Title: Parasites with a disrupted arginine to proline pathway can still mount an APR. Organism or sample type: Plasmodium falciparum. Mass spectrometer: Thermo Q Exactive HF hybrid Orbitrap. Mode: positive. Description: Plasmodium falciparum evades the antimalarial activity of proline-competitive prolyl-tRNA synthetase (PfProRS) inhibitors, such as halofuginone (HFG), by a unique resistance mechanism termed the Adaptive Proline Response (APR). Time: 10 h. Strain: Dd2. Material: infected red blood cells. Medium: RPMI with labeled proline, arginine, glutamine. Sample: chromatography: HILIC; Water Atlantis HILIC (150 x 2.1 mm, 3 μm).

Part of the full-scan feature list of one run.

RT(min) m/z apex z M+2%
5.97 636.422 6.1e5 1 8
5.97 634.406 8.9e5 1 -
5.98 230.247 7.5e5 1 -
5.98 284.330 8.3e5 1 -
5.98 172.133 6.5e5 - -
5.98 102.128 4.5e5 - -
5.98 272.294 4.2e5 1 -
5.99 131.162 2.5e6 - -
5.99 217.154 8.0e5 1 -
5.99 202.216 7.2e5 1 -
6.01 158.027 2.0e6 - -
6.02 74.096 7.7e5 - -
6.02 100.075 3.3e6 - -
6.02 608.391 2.4e6 1 7
6.02 124.087 2.3e6 - -
6.02 118.065 7.4e5 - -
6.02 172.133 7.0e5 - -
6.02 630.372 5.4e5 1 5
6.02 197.173 4.9e5 - -
6.02 163.133 4.9e5 1 -
6.03 158.027 1.8e6 - -
6.03 194.154 3.5e5 1 -
6.05 74.096 7.4e5 - -
6.05 197.173 4.4e5 - -
6.05 624.385 3.5e5 1 -
6.05 186.225 3.5e5 - -
6.05 244.263 1.3e6 1 -
6.06 118.065 7.1e5 - -
6.06 141.000 6.9e5 - -
6.06 102.128 4.1e5 - -
6.06 172.133 6.2e5 - -
6.07 594.375 5.1e5 1 7
6.07 746.568 4.9e5 1 -
6.07 768.549 5.0e5 1 -
6.08 112.050 3.4e6 - -
6.08 244.092 2.2e6 - -
6.08 141.000 6.3e5 - -
6.10 558.318 2.3e6 1 5
6.10 124.087 1.9e6 - -
6.10 203.139 1.7e6 1 -
6.10 172.133 6.4e5 - -
6.10 244.092 3.1e6 - -
6.10 266.074 2.9e6 1 1
6.10 487.177 1.7e6 1 3
6.10 74.096 7.5e5 - -
6.10 509.159 3.5e5 1 -
6.11 554.286 9.2e5 1 -
6.11 556.302 1.3e6 1 -
6.12 163.133 4.6e5 - -
6.12 245.096 3.5e5 - -
6.13 158.027 2.3e6 - -
6.13 141.000 7.9e5 - -
6.13 552.269 5.6e5 1 7
6.14 187.225 2.9e6 - -
6.14 197.173 4.2e5 1 -
6.14 100.075 3.2e6 - -
6.14 124.087 1.9e6 - -
6.14 432.279 3.9e5 1 -
6.14 158.027 1.9e6 1 -
6.14 102.128 4.0e5 - -
6.15 508.303 1.4e6 1 5
6.16 228.268 3.8e5 - -
6.17 118.065 7.8e5 - -
6.18 506.287 4.1e5 1 -
6.19 158.027 2.0e6 - -
6.19 141.000 7.0e5 - -
6.20 100.075 3.1e6 - -
6.20 74.096 8.0e5 - -
6.20 118.065 7.2e5 - -
6.20 124.087 1.9e6 - -
6.20 197.173 4.0e5 - -
6.21 250.079 1.3e6 1 -
6.21 172.133 5.7e5 - -
6.22 455.187 1.5e6 1 3
6.22 228.097 6.5e5 1 -
6.22 194.115 4.4e5 - -
6.23 144.982 8.1e5 - -
6.23 197.173 4.4e5 - -
6.23 158.027 1.6e6 - -
6.24 118.065 6.7e5 - -
6.25 552.329 4.4e5 1 -
6.25 194.115 4.3e5 - -
6.25 124.087 1.8e6 - -
6.26 146.980 1.2e6 - -
6.26 74.096 7.7e5 - -
6.27 118.065 7.0e5 - -
6.27 187.225 2.2e6 - -
6.27 158.027 1.7e6 - -
6.28 141.000 6.4e5 - -
6.28 127.073 4.5e5 - -
6.28 369.383 3.9e5 1 -
6.28 235.180 1.1e6 - -
6.29 144.982 2.7e6 1 46
6.29 171.149 3.5e5 - -
6.29 100.075 3.3e6 - -
6.30 163.133 4.9e5 - -
6.30 197.173 4.4e5 1 -
6.31 130.159 2.6e6 - -
6.31 158.027 1.7e6 - -
6.31 216.085 9.7e5 - -
